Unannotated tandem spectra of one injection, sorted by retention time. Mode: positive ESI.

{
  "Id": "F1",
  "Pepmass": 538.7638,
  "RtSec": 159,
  "ms2": [[538.7684, 34], [480.1519, 16], [477.2495, 19], [461.7424, 18], [455.2334, 16], [421.2458, 17], [398.6807, 16], [381.2255, 17], [368.8724, 16], [357.1546, 23], [291.1860, 20], [266.1131, 16], [244.1312, 100], [199.1079, 15], [195.1171, 18], [157.1313, 17], [155.0812, 40], [147.0734, 26], [131.9401, 16], [127.0878, 28], [115.0528, 15], [101.0704, 17]]
}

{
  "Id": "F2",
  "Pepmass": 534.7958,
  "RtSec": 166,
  "ms2": [[534.8030, 23], [519.2390, 29], [516.2350, 20], [477.2852, 20], [458.7569, 15], [458.2622, 34], [457.7556, 40], [446.2498, 20], [409.7375, 31], [409.2296, 43], [361.1992, 15], [360.7188, 28], [355.2638, 15], [349.1880, 22], [312.1763, 15], [252.1376, 23], [244.1288, 17], [196.1152, 15], [155.0807, 100], [127.0857, 26], [98.9018, 15], [98.0615, 20]]
}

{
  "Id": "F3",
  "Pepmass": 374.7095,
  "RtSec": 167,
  "ms2": [[360.7060, 17], [342.2087, 18], [342.1819, 28], [341.1836, 100], [334.2574, 21], [321.1418, 16], [298.1752, 19], [287.1096, 22], [254.1622, 67], [237.1324, 23], [194.1274, 19], [189.1136, 19], [185.1055, 45], [181.1246, 17], [175.2079, 18], [166.0914, 17], [157.0889, 19], [155.0832, 39], [152.0328, 18], [151.1297, 17], [127.0855, 54], [115.0890, 26]]
}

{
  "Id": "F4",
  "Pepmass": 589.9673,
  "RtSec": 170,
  "ms2": [[541.7825, 8], [472.2595, 7], [454.7566, 8], [366.2203, 8], [246.1316, 11], [245.1264, 10], [244.1302, 100], [227.1026, 13], [201.1468, 10], [199.1193, 9], [195.1126, 12], [185.0906, 30], [157.1264, 7], [157.0994, 24], [155.0809, 9], [147.0774, 22], [129.1014, 9], [129.0659, 7], [127.0867, 10], [126.0546, 13], [115.0848, 10], [87.0526, 9]]
}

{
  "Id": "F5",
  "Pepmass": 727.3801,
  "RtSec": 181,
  "ms2": [[677.0251, 12], [602.8445, 10], [596.1912, 11], [540.9359, 12], [477.7637, 13], [469.2597, 15], [413.2672, 10], [349.1958, 17], [342.1830, 12], [331.1651, 22], [313.1456, 11], [252.1356, 29], [244.1293, 100], [227.1555, 13], [167.1101, 12], [157.0965, 10], [156.0902, 12], [155.0818, 30], [147.0753, 12], [127.1080, 11], [127.0848, 35], [85.0518, 10]]
}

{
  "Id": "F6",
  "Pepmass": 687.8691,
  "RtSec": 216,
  "ms2": [[687.8716, 100], [681.3151, 9], [665.9408, 9], [599.9738, 9], [554.8062, 9], [553.2855, 9], [540.2153, 10], [539.2733, 11], [494.1348, 9], [478.9424, 9], [458.2460, 9], [456.9618, 10], [451.2686, 10], [400.1868, 10], [396.2399, 9], [380.2253, 9], [334.9778, 9], [295.1003, 10], [291.8312, 13], [186.1269, 9], [169.0999, 9], [157.0966, 15]]
}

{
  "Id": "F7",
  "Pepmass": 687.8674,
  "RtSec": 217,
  "ms2": [[687.8680, 100], [666.7723, 10], [661.8436, 6], [631.4257, 6], [583.3126, 7], [577.5132, 8], [534.2122, 6], [480.2726, 9], [476.1234, 6], [472.2579, 7], [451.2327, 6], [448.9282, 8], [396.2361, 7], [375.2878, 5], [361.2769, 6], [329.1316, 7], [326.1703, 6], [309.6622, 7], [309.2740, 6], [279.1064, 6], [230.1616, 7], [85.0464, 7]]
}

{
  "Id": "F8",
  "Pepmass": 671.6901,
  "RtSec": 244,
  "ms2": [[662.0422, 10], [603.4158, 9], [586.3019, 10], [511.2750, 8], [509.2812, 11], [492.8316, 9], [486.2783, 10], [460.2477, 9], [418.7203, 11], [413.1823, 10], [398.8316, 9], [388.2477, 9], [382.8455, 10], [382.0800, 11], [377.0184, 12], [318.1388, 11], [266.1229, 11], [264.1517, 9], [263.1390, 100], [217.1301, 9], [212.1426, 10], [157.1164, 9]]
}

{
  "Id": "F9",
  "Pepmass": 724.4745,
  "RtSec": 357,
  "ms2": [[598.9514, 11], [570.2601, 15], [546.2592, 12], [506.7992, 15], [472.8278, 13], [467.1179, 12], [457.5396, 15], [439.2531, 12], [438.1983, 29], [437.2524, 11], [437.1948, 100], [364.1765, 13], [335.2105, 12], [331.2009, 14], [302.1419, 15], [255.0720, 15], [247.1531, 12], [241.1369, 15], [203.0968, 12], [197.1131, 14], [162.0558, 13], [103.1252, 17]]
}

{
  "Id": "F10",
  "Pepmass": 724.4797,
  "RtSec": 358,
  "ms2": [[622.8780, 8], [533.1373, 8], [520.7397, 8], [473.1436, 10], [453.1781, 9], [443.0884, 9], [439.1950, 14], [438.1998, 11], [437.2567, 9], [437.1941, 100], [359.2204, 8], [339.2901, 9], [327.1905, 9], [310.2706, 9], [301.1374, 12], [280.1134, 11], [230.8405, 8], [224.0148, 9], [184.0768, 11], [157.0766, 8], [122.0540, 9], [86.1037, 11]]
}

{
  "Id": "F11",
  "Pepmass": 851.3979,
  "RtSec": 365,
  "ms2": [[807.9993, 11], [641.0978, 10], [622.1641, 13], [546.2756, 11], [520.1232, 14], [517.2258, 12], [473.2303, 17], [453.1911, 16], [438.2523, 12], [438.1989, 28], [437.1964, 100], [369.2433, 12], [366.1292, 11], [358.1927, 12], [348.1144, 13], [338.2310, 13], [327.2446, 13], [325.2483, 11], [291.1050, 11], [281.1491, 12], [184.0736, 38], [137.0789, 11]]
}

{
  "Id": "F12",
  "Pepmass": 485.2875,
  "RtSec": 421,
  "ms2": [[482.3547, 15], [465.0497, 16], [368.1554, 13], [367.1949, 12], [365.2700, 11], [314.2727, 22], [313.2744, 100], [300.9788, 13], [283.1190, 12], [249.2703, 11], [247.0643, 29], [241.2142, 11], [218.1127, 13], [202.0981, 14], [199.1474, 14], [155.0091, 23], [140.0670, 21], [135.1147, 15], [125.0012, 16], [109.0999, 12], [98.9848, 12], [95.0845, 15]]
}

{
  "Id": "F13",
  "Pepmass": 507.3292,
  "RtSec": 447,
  "ms2": [[507.3293, 100], [435.4187, 8], [381.3036, 8], [367.3149, 9], [312.3297, 7], [301.1443, 10], [297.0053, 6], [277.1205, 7], [229.1028, 6], [207.1367, 7], [194.9979, 7], [183.9932, 9], [182.1133, 9], [181.1275, 7], [174.8372, 6], [164.9221, 7], [157.1340, 7], [153.0838, 7], [140.0694, 9], [135.1262, 7], [109.1040, 8], [104.1066, 16]]
}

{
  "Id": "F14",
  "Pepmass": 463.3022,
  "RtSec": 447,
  "ms2": [[463.3026, 100], [447.2112, 10], [319.2249, 10], [312.3227, 9], [311.1859, 8], [294.3168, 24], [287.9120, 11], [253.0791, 10], [243.1166, 9], [213.0895, 12], [209.1585, 13], [185.1194, 9], [185.0409, 10], [184.0229, 10], [174.1047, 8], [171.0650, 9], [169.2162, 10], [165.1655, 8], [164.9280, 11], [163.1128, 11], [112.0493, 10], [111.0427, 11]]
}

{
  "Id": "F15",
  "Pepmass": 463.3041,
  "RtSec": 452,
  "ms2": [[463.3031, 100], [343.9761, 5], [337.1628, 8], [331.2189, 5], [312.3208, 6], [294.3167, 11], [289.1713, 6], [281.1254, 5], [253.0346, 7], [197.1047, 5], [196.0623, 5], [186.0899, 9], [167.0972, 6], [142.9470, 6], [131.1194, 5], [127.0364, 6], [115.0336, 5], [112.0534, 6], [110.0716, 5], [98.0378, 7], [85.1013, 7], [84.0811, 6]]
}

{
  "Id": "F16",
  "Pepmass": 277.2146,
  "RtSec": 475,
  "ms2": [[260.2124, 6], [232.2199, 13], [227.0539, 10], [205.0934, 8], [203.1905, 9], [182.1026, 9], [181.1543, 9], [165.1119, 8], [150.0261, 13], [149.1015, 6], [149.0245, 100], [146.0512, 7], [135.0985, 14], [121.0294, 15]]
}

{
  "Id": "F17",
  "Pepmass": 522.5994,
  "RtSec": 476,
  "ms2": [[522.5997, 100], [520.4952, 13], [519.3848, 16], [477.1651, 12], [442.8086, 12], [405.2453, 11], [336.2708, 13], [311.2630, 11], [308.2577, 12], [298.1338, 12], [297.2386, 12], [273.1148, 12], [258.2825, 24], [227.1768, 11], [208.0276, 11], [194.1163, 13], [193.1371, 12], [184.0743, 12], [156.0793, 12], [142.9402, 12], [131.0900, 12], [97.0642, 13]]
}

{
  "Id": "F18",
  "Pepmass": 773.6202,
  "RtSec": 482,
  "ms2": [[771.4868, 6], [631.5626, 8], [605.5712, 9], [591.5551, 9], [570.3361, 6], [494.5579, 6], [472.2747, 6], [435.2691, 6], [422.2830, 7], [419.3226, 6], [419.2914, 6], [394.3071, 6], [385.2774, 5], [308.2050, 7], [186.0752, 6], [185.0787, 10], [184.1118, 11], [184.0749, 100], [164.9151, 6], [158.8805, 6], [155.1393, 6], [86.1018, 10]]
}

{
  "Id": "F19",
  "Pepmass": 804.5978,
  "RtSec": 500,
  "ms2": [[802.6677, 19], [606.5588, 11], [605.5558, 22], [522.5912, 10], [462.8451, 10], [446.3396, 11], [387.2961, 10], [366.1409, 19], [362.2768, 16], [361.2727, 31], [266.2596, 10], [262.3139, 10], [235.1799, 11], [229.1616, 12], [204.0841, 11], [204.0501, 11], [185.0781, 17], [184.0748, 100], [177.1121, 17], [168.0653, 12], [133.0849, 13], [131.0718, 11]]
}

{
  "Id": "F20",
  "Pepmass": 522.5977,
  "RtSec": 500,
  "ms2": [[522.5977, 100], [508.5602, 9], [507.3103, 7], [477.3607, 6], [415.1208, 6], [326.2746, 7], [309.1565, 8], [307.1803, 7], [305.2428, 7], [293.1744, 7], [286.3125, 6], [270.3080, 14], [270.2860, 7], [269.1347, 7], [266.2759, 7], [254.2793, 6], [240.1197, 7], [237.1533, 7], [181.1036, 7], [168.0883, 7], [140.0625, 7], [117.0682, 7]]
}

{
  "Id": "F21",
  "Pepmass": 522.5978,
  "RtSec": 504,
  "ms2": [[522.5958, 100], [520.4542, 5], [519.2350, 6], [461.2851, 6], [458.3057, 7], [433.1694, 8], [430.3730, 5], [348.3666, 7], [335.2570, 7], [321.2384, 6], [311.2593, 5], [298.2675, 5], [273.1146, 5], [252.1598, 5], [210.1862, 7], [196.1071, 5], [187.1018, 5], [184.0715, 9], [159.0084, 5], [149.0234, 5], [93.0716, 6], [68.0738, 5]]
}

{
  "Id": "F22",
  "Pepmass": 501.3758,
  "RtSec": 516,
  "ms2": [[501.3751, 100], [472.3826, 11], [460.6871, 13], [401.3365, 10], [385.2767, 10], [376.3394, 10], [287.3238, 10], [279.1559, 9], [265.1801, 10], [249.1885, 11], [233.1324, 12], [215.1517, 9], [201.0594, 9], [184.0755, 11], [179.1450, 13], [147.1194, 12], [139.1111, 10], [135.0822, 10], [118.0875, 13], [106.0853, 9], [97.0973, 11], [63.0605, 10]]
}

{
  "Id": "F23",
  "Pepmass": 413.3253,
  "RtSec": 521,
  "ms2": [[413.3251, 100], [375.2915, 9], [375.1683, 10], [313.1910, 13], [312.3051, 10], [291.2915, 11], [274.1536, 11], [262.2556, 9], [249.2295, 9], [205.1945, 12], [181.1194, 10], [178.1647, 9], [150.1369, 9], [149.1302, 11], [142.9448, 9], [135.1193, 10], [131.8352, 9], [124.0917, 11], [96.8781, 9], [95.0864, 11], [91.0536, 9], [86.0982, 9]]
}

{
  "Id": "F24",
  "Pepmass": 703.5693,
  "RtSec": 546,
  "ms2": [[703.5599, 4], [566.5476, 10], [564.5331, 4], [561.5323, 5], [394.2281, 4], [378.2971, 4], [377.2678, 5], [364.2648, 6], [347.2934, 5], [340.2918, 8], [339.2895, 37], [321.2416, 6], [313.2710, 10], [279.2646, 4], [263.2383, 4], [247.2468, 4], [237.2356, 4], [185.0770, 14], [184.0736, 100], [166.0661, 4], [125.0023, 5], [107.0857, 5]]
}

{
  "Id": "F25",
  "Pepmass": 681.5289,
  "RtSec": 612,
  "ms2": [[352.2765, 18], [342.2492, 16], [335.2758, 18], [299.1156, 17], [273.2588, 18], [254.0730, 31], [253.0714, 100], [251.2480, 17], [235.0630, 26], [209.0814, 22], [207.0665, 45], [191.1006, 16], [191.0718, 26], [181.0909, 18], [181.0486, 41], [165.1257, 19], [163.0765, 71], [161.1031, 17], [147.1148, 20], [109.0935, 17], [97.1071, 19], [89.0576, 18]]
}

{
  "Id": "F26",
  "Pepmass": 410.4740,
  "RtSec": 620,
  "ms2": [[410.4722, 100], [408.4284, 20], [329.2973, 15], [322.8542, 13], [305.3153, 15], [296.1700, 14], [281.1590, 15], [277.1403, 14], [264.2669, 19], [254.2465, 19], [243.2871, 13], [243.0825, 16], [228.2284, 13], [184.1712, 16], [153.1231, 14], [137.1324, 12], [135.1169, 13], [125.0946, 13], [123.1192, 13], [111.0507, 14], [109.0708, 15], [106.0608, 13]]
}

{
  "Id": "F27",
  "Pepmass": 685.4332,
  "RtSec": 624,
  "ms2": [[685.4325, 100], [667.6342, 17], [406.3179, 17], [328.1655, 15], [308.1498, 17], [307.2321, 16], [292.1945, 15], [269.1049, 18], [255.2466, 16], [254.0752, 28], [253.0766, 43], [251.1316, 14], [251.0898, 64], [244.1310, 14], [233.0747, 19], [215.1780, 18], [210.0791, 17], [208.0674, 14], [186.1267, 17], [181.0545, 33], [149.0816, 14], [133.0843, 14]]
}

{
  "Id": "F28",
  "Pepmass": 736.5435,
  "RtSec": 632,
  "ms2": [[734.5730, 11], [734.5287, 10], [664.4589, 11], [657.3600, 14], [648.4206, 10], [610.9931, 10], [607.3802, 10], [597.3612, 12], [415.3548, 14], [383.2152, 12], [342.3006, 10], [340.2845, 13], [339.2739, 17], [299.2015, 11], [287.1600, 13], [276.9977, 10], [227.2093, 11], [185.0754, 16], [184.0737, 100], [149.1300, 12], [87.0414, 13], [74.9540, 10]]
}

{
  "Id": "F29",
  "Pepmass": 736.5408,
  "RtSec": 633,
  "ms2": [[734.5842, 10], [732.5335, 9], [664.4401, 8], [663.4743, 9], [633.3849, 8], [609.3955, 10], [571.4904, 8], [551.3289, 10], [496.2668, 9], [474.4070, 9], [363.2933, 10], [339.2933, 9], [321.2525, 8], [289.3101, 8], [189.1602, 9], [185.0781, 10], [184.0751, 100], [183.1960, 10], [164.0155, 10], [124.0850, 16], [86.0963, 13], [79.9321, 9]]
}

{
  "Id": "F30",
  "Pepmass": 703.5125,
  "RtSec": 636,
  "ms2": [[703.5168, 45], [701.4716, 18], [701.4097, 15], [700.4762, 11], [687.6958, 8], [664.4590, 10], [663.4480, 56], [608.3952, 14], [607.3894, 75], [551.3287, 49], [495.2675, 21], [415.2456, 11], [364.2612, 14], [339.2829, 11], [247.2061, 9], [185.0738, 9], [184.0743, 100], [167.1101, 10], [149.1252, 9], [125.0789, 9], [124.0141, 9], [93.0734, 10]]
}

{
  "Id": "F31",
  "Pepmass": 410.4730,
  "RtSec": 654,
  "ms2": [[410.4757, 100], [408.1959, 11], [393.0022, 10], [352.1689, 13], [305.1316, 12], [301.1377, 10], [275.0235, 11], [242.2909, 12], [221.2211, 11], [215.2599, 14], [214.2488, 12], [211.1471, 10], [186.1867, 11], [184.0716, 13], [165.1631, 10], [135.1130, 26], [132.8942, 14], [124.0896, 13], [114.0934, 11], [98.1148, 11], [97.1034, 12], [95.0904, 11]]
}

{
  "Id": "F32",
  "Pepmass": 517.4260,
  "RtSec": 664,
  "ms2": [[517.4225, 79], [515.4394, 81], [515.4024, 64], [515.1436, 46], [514.3859, 49], [503.3997, 45], [471.3768, 100], [469.4301, 46], [463.6660, 53], [385.2029, 45], [298.3154, 44], [288.3203, 49], [270.3144, 64], [219.1767, 50], [217.0806, 43], [210.1026, 44], [199.0801, 49], [191.1036, 49], [167.1205, 46], [165.1144, 54], [97.1013, 46], [95.0826, 69]]
}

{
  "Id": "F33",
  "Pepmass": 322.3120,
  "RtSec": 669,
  "ms2": [[322.3103, 100], [320.3059, 9], [320.1651, 8], [291.1392, 8], [281.2860, 8], [264.1070, 8], [262.0951, 8], [239.1258, 8], [226.1265, 9], [226.0876, 9], [209.1243, 10], [193.0764, 8], [183.0375, 8], [182.0977, 9], [162.0763, 10], [150.0957, 8], [133.0776, 10], [124.0900, 9], [112.0578, 8], [110.0585, 10], [106.0704, 10], [97.0642, 9]]
}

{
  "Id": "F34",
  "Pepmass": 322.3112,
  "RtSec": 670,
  "ms2": [[322.3126, 100], [320.2737, 8], [253.7438, 7], [251.1539, 7], [237.1563, 10], [227.1977, 8], [220.1845, 7], [219.0621, 7], [209.1702, 8], [207.1196, 7], [194.1551, 7], [191.0240, 9], [167.1463, 7], [150.0493, 8], [149.0332, 6], [126.0726, 9], [110.0591, 12], [97.0504, 8], [96.0913, 10], [92.0580, 8], [81.0683, 7], [77.9470, 7]]
}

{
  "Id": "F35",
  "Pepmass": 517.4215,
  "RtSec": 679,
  "ms2": [[517.4189, 68], [515.5206, 66], [515.4226, 52], [515.3522, 100], [515.1381, 76], [514.4941, 74], [474.4287, 53], [469.4195, 70], [420.0721, 53], [397.3565, 51], [377.3894, 53], [282.2400, 52], [237.1163, 79], [189.0126, 67], [175.1449, 57], [165.1144, 54], [150.0979, 51], [145.0966, 57], [132.0613, 56], [123.1171, 51], [109.1269, 69], [95.0942, 55]]
}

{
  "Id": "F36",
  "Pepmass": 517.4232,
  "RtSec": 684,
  "ms2": [[517.4240, 58], [515.5146, 74], [515.4440, 100], [514.5433, 60], [475.4912, 44], [471.4203, 63], [429.4465, 42], [388.2529, 41], [381.3976, 54], [376.3406, 44], [304.2264, 45], [270.3180, 43], [268.2585, 42], [264.2689, 42], [209.1907, 56], [186.1490, 54], [180.1154, 50], [172.1434, 44], [131.0538, 50], [124.0992, 48], [109.1022, 61], [93.0680, 56]]
}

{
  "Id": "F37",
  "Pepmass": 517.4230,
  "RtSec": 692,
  "ms2": [[517.4286, 56], [515.5461, 39], [515.4814, 68], [515.4341, 100], [515.3907, 35], [515.3258, 35], [470.4706, 34], [456.3879, 46], [399.7929, 47], [375.3182, 34], [335.2686, 34], [307.3748, 44], [291.1623, 39], [270.2768, 39], [268.2642, 40], [235.2404, 43], [193.1589, 41], [161.0829, 49], [150.0759, 34], [135.8225, 42], [120.0810, 41], [103.0344, 42]]
}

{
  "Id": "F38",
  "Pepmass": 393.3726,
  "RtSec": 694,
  "ms2": [[393.3759, 70], [391.3561, 66], [352.3697, 50], [351.1982, 54], [347.3429, 47], [321.2807, 62], [304.2462, 45], [251.1976, 52], [221.1556, 50], [214.2195, 100], [200.2032, 50], [182.2124, 54], [154.8967, 50], [152.0818, 50], [149.0219, 92], [148.9771, 50], [144.1366, 80], [138.0720, 48], [132.0543, 59], [119.0832, 50], [97.0268, 54], [88.0719, 44]]
}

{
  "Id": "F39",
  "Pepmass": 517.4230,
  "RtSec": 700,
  "ms2": [[515.4466, 100], [515.3640, 55], [514.5402, 34], [480.1662, 36], [473.4038, 33], [471.4293, 34], [440.0732, 38], [424.4229, 34], [403.2432, 35], [331.1365, 34], [284.2941, 33], [268.2583, 38], [261.1659, 39], [247.1786, 38], [235.1739, 45], [229.0955, 37], [227.1620, 31], [135.1172, 45], [121.1073, 37], [121.0657, 31], [119.0835, 39], [95.0846, 35]]
}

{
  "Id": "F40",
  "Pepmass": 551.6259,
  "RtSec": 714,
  "ms2": [[551.6331, 100], [548.5444, 17], [534.5536, 28], [509.5414, 21], [508.5436, 81], [506.5729, 15], [494.5673, 16], [465.5036, 18], [454.3220, 16], [285.2969, 15], [282.3130, 38], [271.3169, 15], [268.3195, 17], [255.2909, 16], [254.2842, 23], [208.2021, 15], [172.0594, 18], [136.1192, 16], [118.0875, 15], [116.0721, 16], [114.0931, 17], [111.1189, 16]]
}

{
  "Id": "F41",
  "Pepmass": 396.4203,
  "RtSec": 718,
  "ms2": [[396.4189, 100], [394.3528, 21], [379.3248, 29], [320.3014, 13], [320.1591, 13], [281.1219, 13], [271.1596, 14], [213.1153, 12], [199.1499, 12], [184.0873, 14], [182.1586, 13], [172.1735, 13], [165.1141, 17], [158.1531, 23], [144.1386, 17], [134.0997, 14], [133.1002, 13], [121.0653, 12], [109.0976, 26], [107.0840, 14], [101.0722, 14], [97.1003, 16]]
}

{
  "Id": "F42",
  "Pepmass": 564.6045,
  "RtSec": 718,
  "ms2": [[564.6053, 100], [562.5936, 10], [561.3990, 9], [522.5627, 11], [510.5681, 12], [429.3789, 10], [403.3896, 9], [282.3147, 15], [282.2809, 9], [264.2658, 34], [254.2978, 9], [254.2770, 10], [252.2761, 14], [228.2291, 10], [213.1849, 11], [166.1015, 11], [149.0231, 13], [136.1168, 9], [102.0720, 10], [101.0583, 10], [95.0876, 10], [93.0676, 13]]
}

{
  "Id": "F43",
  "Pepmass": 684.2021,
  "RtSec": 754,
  "ms2": [[431.0844, 19], [430.0864, 34], [429.0942, 51], [401.9981, 17], [360.0289, 27], [359.0296, 100], [356.0713, 14], [355.0679, 46], [343.0023, 10], [342.0767, 10], [341.0187, 25], [299.0635, 22], [295.1009, 16], [283.0287, 12], [281.0510, 25], [239.0953, 36], [227.0430, 10], [225.0423, 21], [222.0859, 16], [221.0858, 30], [167.0511, 16], [147.0655, 15]]
}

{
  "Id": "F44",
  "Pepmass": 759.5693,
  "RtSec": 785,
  "ms2": [[759.5721, 100], [647.4545, 12], [591.2701, 11], [421.3113, 14], [420.3204, 12], [420.2348, 13], [339.2840, 22], [337.2719, 11], [321.3378, 12], [313.2701, 11], [302.9198, 11], [281.1822, 10], [254.0732, 38], [253.0789, 13], [223.0695, 12], [205.1159, 14], [194.1077, 11], [184.0752, 37], [183.8745, 15], [181.0551, 12], [115.0741, 11], [99.1174, 17]]
}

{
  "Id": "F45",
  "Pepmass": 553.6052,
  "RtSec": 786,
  "ms2": [[551.6317, 43], [551.3727, 17], [551.2295, 9], [550.6300, 28], [520.6019, 10], [518.5626, 12], [510.5455, 28], [509.5506, 31], [508.5486, 100], [494.5599, 9], [417.2137, 13], [365.4530, 11], [312.1196, 9], [311.2902, 13], [308.3383, 10], [282.3156, 29], [269.3078, 12], [268.3049, 16], [256.2709, 11], [254.2818, 16], [181.0903, 10], [99.0781, 9]]
}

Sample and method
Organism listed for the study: Pseudomonas aeruginosa group
Acquired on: maXis
Material: sputum (uncultured)
Project: WinCF pH Experiments
